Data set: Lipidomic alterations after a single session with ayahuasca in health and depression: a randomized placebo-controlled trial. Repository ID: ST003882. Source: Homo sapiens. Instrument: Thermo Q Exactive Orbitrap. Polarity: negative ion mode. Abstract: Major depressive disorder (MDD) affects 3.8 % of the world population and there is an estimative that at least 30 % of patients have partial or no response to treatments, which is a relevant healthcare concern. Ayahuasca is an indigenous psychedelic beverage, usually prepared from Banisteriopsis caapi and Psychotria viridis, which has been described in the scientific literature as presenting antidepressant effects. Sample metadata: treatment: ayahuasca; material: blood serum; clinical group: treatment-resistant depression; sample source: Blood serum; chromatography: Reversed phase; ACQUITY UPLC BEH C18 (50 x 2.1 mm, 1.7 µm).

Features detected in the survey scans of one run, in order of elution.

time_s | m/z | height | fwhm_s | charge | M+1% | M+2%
45 | 494.7049 | 1.5e5 | 3 | - | - | -
45 | 552.6633 | 1.3e5 | 3 | - | - | -
45 | 177.0404 | 9.9e4 | 4 | - | - | -
45 | 247.0820 | 9.7e4 | 4 | - | - | -
45 | 562.9969 | 9.4e4 | 4 | - | - | -
45 | 259.1551 | 8.4e4 | 44 | - | - | -
46 | 136.8916 | 4.5e5 | 5 | - | - | -
46 | 216.9093 | 4.2e5 | 4 | - | - | -
46 | 437.1452 | 3.2e5 | 4 | - | - | -
46 | 181.0003 | 2.9e5 | 4 | - | - | -
46 | 129.0194 | 2.7e5 | 6 | - | - | -
46 | 201.0769 | 2.7e5 | 6 | - | - | -
46 | 257.1031 | 2.6e5 | 5 | - | - | -
46 | 231.0872 | 2.4e5 | 6 | - | - | -
46 | 567.2077 | 2.3e5 | 3 | - | - | -
46 | 174.0407 | 2.3e5 | 3 | - | - | -
46 | 214.8743 | 2.2e5 | 4 | - | - | -
46 | 161.0455 | 2.1e5 | 7 | - | - | -
46 | 188.0064 | 2.1e5 | 4 | - | - | -
46 | 281.9734 | 2.1e5 | 6 | - | - | -
46 | 142.0508 | 1.9e5 | 4 | - | - | -
46 | 115.0037 | 1.9e5 | 5 | - | - | -
46 | 318.8317 | 1.8e5 | 4 | - | - | -
46 | 144.8696 | 1.8e5 | 3 | - | - | -
46 | 194.9555 | 1.8e5 | 5 | - | - | -
46 | 135.8947 | 1.7e5 | 4 | - | - | -
46 | 168.9142 | 1.7e5 | 4 | - | - | -
46 | 146.8667 | 1.7e5 | 4 | - | - | -
46 | 231.1237 | 1.6e5 | 4 | - | - | -
46 | 133.9917 | 1.6e5 | 5 | - | - | -
46 | 208.9426 | 1.5e5 | 4 | - | - | -
46 | 229.0715 | 1.4e5 | 5 | - | - | -
46 | 470.6876 | 1.4e5 | 4 | - | - | -
46 | 140.9863 | 1.4e5 | 9 | - | - | -
46 | 259.0822 | 1.3e5 | 9 | - | - | -
46 | 253.1443 | 1.3e5 | 12 | - | - | -
46 | 387.1661 | 1.3e5 | 4 | - | - | -
46 | 357.0075 | 1.1e5 | 5 | - | - | -
46 | 436.7459 | 1.0e5 | 3 | - | - | -
46 | 247.1184 | 9.7e4 | 4 | - | - | -
